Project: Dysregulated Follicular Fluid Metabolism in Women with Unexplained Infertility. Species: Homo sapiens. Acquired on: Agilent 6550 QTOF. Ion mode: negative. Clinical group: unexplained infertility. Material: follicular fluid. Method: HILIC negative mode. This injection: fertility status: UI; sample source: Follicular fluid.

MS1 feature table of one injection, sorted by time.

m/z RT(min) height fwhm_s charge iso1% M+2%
837.023 21.52 1.1e3 71 - - -
873.026 21.52 1.1e3 70 - - -
208.982 21.52 1.1e3 19 - - -
815.019 21.52 1.0e3 105 - - -
283.106 21.52 1.0e3 32 - - -
573.004 21.52 1.0e3 33 - - -
318.986 21.52 9.8e2 13 - - -
415.128 21.52 9.7e2 29 - - -
482.986 21.52 9.0e2 28 - - -
497.000 21.52 8.8e2 41 - - -
669.000 21.52 8.8e2 33 - - -
984.038 21.52 8.6e2 33 - - -
655.002 21.52 8.6e2 27 - - -
503.002 21.52 8.6e2 25 - - -
785.022 21.52 8.5e2 47 - - -
972.036 21.52 8.5e2 23 - - -
472.997 21.52 7.6e2 19 - - -
411.154 21.58 2.5e3 14 - - -
280.983 21.58 2.4e3 22 - - -
192.986 21.58 2.3e3 33 - - -
413.128 21.58 1.9e3 44 - - -
194.987 21.58 1.6e3 28 - - -
395.157 21.58 1.2e3 14 - - -
218.985 21.58 1.2e3 41 - - -
457.109 21.58 1.1e3 23 - - -
929.034 21.58 1.1e3 44 - - -
863.022 21.58 1.0e3 80 - - -
322.989 21.58 9.1e2 54 - - -
456.998 21.58 8.9e2 35 - - -
527.006 21.58 8.8e2 47 - - -
563.001 21.58 8.8e2 64 - - -
286.992 21.58 8.7e2 29 - - -
467.002 21.58 8.7e2 48 - - -
525.001 21.58 8.7e2 41 - - -
442.098 21.58 8.4e2 25 - - -
773.020 21.58 8.3e2 23 - - -
663.009 21.58 8.3e2 59 - - -
651.011 21.58 8.3e2 19 - - -
464.999 21.58 8.1e2 58 - - -
507.001 21.58 7.8e2 29 - - -
339.076 21.65 2.4e3 14 - - -
977.034 21.65 1.2e3 54 - - -
188.995 21.65 1.2e3 20 - - -
490.958 21.65 1.1e3 25 - - -
941.034 21.65 1.1e3 25 1 68 -
507.381 21.65 9.5e2 29 - - -
304.989 21.65 9.5e2 18 - - -
733.017 21.65 9.4e2 35 - - -
416.992 21.65 9.2e2 30 - - -
719.011 21.65 8.8e2 43 - - -
533.001 21.65 8.7e2 26 - - -
683.013 21.65 8.5e2 18 - - -
400.994 21.65 8.4e2 23 - - -
628.556 21.65 8.4e2 29 - - -
599.005 21.65 8.3e2 43 - - -
540.996 21.65 8.0e2 39 - - -
170.986 21.70 2.4e3 38 - - -
154.990 21.70 1.5e3 62 - - -
118.990 21.70 1.4e3 14 - - -
576.427 21.70 1.2e3 37 - - -
911.032 21.70 1.2e3 48 - - -
705.010 21.70 1.1e3 64 - - -
544.993 21.70 9.8e2 46 - - -
669.010 21.70 9.5e2 37 - - -
537.248 21.70 9.4e2 23 - - -
653.013 21.70 9.4e2 68 - - -
657.000 21.70 8.0e2 41 - - -
575.429 21.75 1.8e3 30 - - -
479.278 21.75 1.3e3 32 - - -
216.988 21.75 1.2e3 94 - - -
501.003 21.75 1.0e3 41 - - -
402.999 21.75 1.0e3 54 - - -
575.001 21.75 9.8e2 29 - - -
399.113 21.81 2.4e3 60 - - -
279.123 21.81 1.7e3 32 - - -
183.006 21.81 1.1e3 50 - - -
142.990 21.81 1.0e3 39 - - -
821.020 21.81 9.6e2 81 - - -
729.018 21.81 9.4e2 39 - - -
422.988 21.81 9.3e2 32 - - -
701.020 21.81 7.7e2 27 - - -
385.098 21.85 2.4e3 62 - - -
161.007 21.85 1.8e3 29 - - -
747.016 21.85 9.4e2 39 - - -
571.009 21.85 8.9e2 18 - - -
505.001 21.85 8.5e2 38 - - -
779.016 21.85 8.3e2 37 - - -
667.021 21.85 8.0e2 66 - - -
695.013 21.85 7.9e2 39 - - -
385.001 21.85 7.7e2 25 - - -
429.077 21.90 1.4e3 49 - - -
178.992 21.90 9.9e2 60 - - -
927.034 21.90 9.8e2 31 - - -
488.996 21.90 9.2e2 52 - - -
327.008 21.90 8.7e2 39 - - -
206.986 21.90 8.6e2 33 - - -
691.009 21.90 7.6e2 16 - - -
427.081 21.94 1.8e3 62 - - -
387.095 21.94 1.2e3 67 - - -
502.996 21.94 9.9e2 28 - - -
388.984 21.94 9.9e2 37 - - -
573.003 21.94 8.4e2 52 - - -
757.007 22.00 1.1e3 48 - - -
869.025 22.00 9.6e2 53 - - -
328.982 22.00 8.5e2 23 - - -
357.098 22.05 2.4e3 29 - - -
237.074 22.05 1.5e3 13 - - -
985.042 22.05 9.9e2 20 - - -
683.015 22.05 9.3e2 44 - - -
733.008 22.05 8.7e2 16 - - -
487.000 22.05 8.0e2 36 - - -
549.004 22.05 7.9e2 35 - - -
663.423 22.09 2.3e3 20 1 39 -
691.457 22.09 2.2e3 20 - - -
323.164 22.09 2.2e3 38 - - -
196.839 22.09 2.1e3 18 - - -
144.989 22.09 1.6e3 21 - - -
281.138 22.09 1.5e3 31 - - -
198.836 22.09 1.5e3 15 - - -
457.108 22.09 9.7e2 17 - - -
283.133 22.09 9.4e2 20 - - -
602.440 22.09 8.7e2 18 - - -
783.022 22.09 8.1e2 23 - - -
368.242 22.09 7.7e2 29 - - -
928.029 22.09 6.5e2 23 - - -
210.990 22.16 2.1e3 35 - - -
307.154 22.16 1.9e3 24 - - -
287.118 22.16 1.7e3 24 - - -
283.102 22.16 1.1e3 18 - - -
662.413 22.16 1.1e3 15 - - -
955.028 22.16 1.0e3 42 - - -
697.012 22.16 9.5e2 35 - - -
530.992 22.16 8.5e2 23 - - -
590.997 22.16 8.5e2 18 - - -
212.003 22.23 1.9e3 15 - - -
559.002 22.23 1.1e3 41 - - -
603.000 22.23 1.0e3 45 - - -
192.990 22.23 9.4e2 43 - - -
633.009 22.23 9.2e2 37 - - -
512.996 22.23 7.8e2 16 - - -
659.010 22.23 7.0e2 21 - - -
146.985 22.26 2.4e3 25 - - -
295.132 22.26 1.0e3 27 - - -
545.000 22.26 9.7e2 52 - - -
571.016 22.26 9.3e2 21 - - -
345.021 22.26 9.1e2 38 - - -
628.993 22.26 8.8e2 23 - - -
503.005 22.26 7.9e2 49 - - -
213.961 22.33 1.9e3 15 - - -
986.747 22.33 9.5e2 12 - - -
232.921 22.33 8.0e2 27 - - -
494.999 22.33 7.6e2 19 - - -
988.764 22.40 2.4e3 19 1 56 38
960.733 22.40 1.3e3 12 1 62 -
283.106 22.40 1.1e3 29 - - -
851.011 22.40 9.3e2 29 - - -
607.005 22.40 9.1e2 51 - - -
551.005 22.40 7.2e2 36 - - -
383.348 22.43 1.3e3 63 - - -
303.195 22.43 1.1e3 63 - - -
327.012 22.43 9.7e2 31 - - -
947.027 22.43 9.2e2 49 - - -
685.004 22.43 8.5e2 20 - - -
615.011 22.43 8.0e2 36 - - -
597.002 22.43 7.9e2 39 - - -
288.991 22.43 7.7e2 48 - - -
390.987 22.43 7.5e2 19 - - -
691.001 22.43 7.5e2 15 - - -
920.030 22.43 6.7e2 29 - - -
557.007 22.47 8.7e2 19 - - -
613.006 22.47 7.5e2 34 - - -
848.029 22.47 6.8e2 23 - - -
482.997 22.47 6.6e2 36 - - -
877.029 22.54 1.1e3 24 - - -
936.733 22.54 1.0e3 11 - - -
473.171 22.54 9.0e2 58 - - -
485.178 22.54 9.0e2 58 - - -
213.012 22.54 8.8e2 23 - - -
741.017 22.54 8.2e2 44 - - -
573.262 22.54 8.1e2 21 - - -
942.035 22.54 7.6e2 19 - - -
162.837 22.54 7.3e2 29 - - -
964.765 22.57 1.1e3 21 1 75 -
907.033 22.57 9.2e2 17 - - -
675.005 22.57 8.5e2 29 - - -
397.002 22.57 7.7e2 15 - - -
388.992 22.57 7.2e2 27 - - -
771.007 22.57 7.2e2 23 - - -
896.027 22.57 6.5e2 15 - - -
375.012 22.61 1.4e3 12 - - -
777.019 22.61 1.0e3 105 - - -
827.014 22.61 9.4e2 15 - - -
119.015 22.61 9.2e2 25 - - -
665.017 22.61 8.3e2 43 - - -
566.999 22.61 7.7e2 35 - - -
450.992 22.61 7.5e2 14 - - -
146.022 22.61 7.4e2 17 - - -
190.954 22.65 9.4e2 15 - - -
853.030 22.65 8.9e2 51 - - -
571.010 22.65 8.6e2 17 - - -
757.018 22.71 9.2e2 20 - - -
912.037 22.71 7.2e2 27 - - -
914.022 22.71 6.8e2 19 - - -
579.008 22.74 8.2e2 15 - - -
513.000 22.74 6.7e2 12 - - -
565.000 22.74 6.6e2 48 - - -
847.029 22.78 1.0e3 21 - - -
639.011 22.78 8.8e2 63 - - -
190.012 22.78 8.6e2 30 - - -
726.019 22.78 6.2e2 12 - - -
943.018 22.82 9.4e2 18 - - -
955.040 22.82 8.0e2 20 - - -
647.013 22.82 7.5e2 56 - - -
372.991 22.82 6.8e2 20 - - -
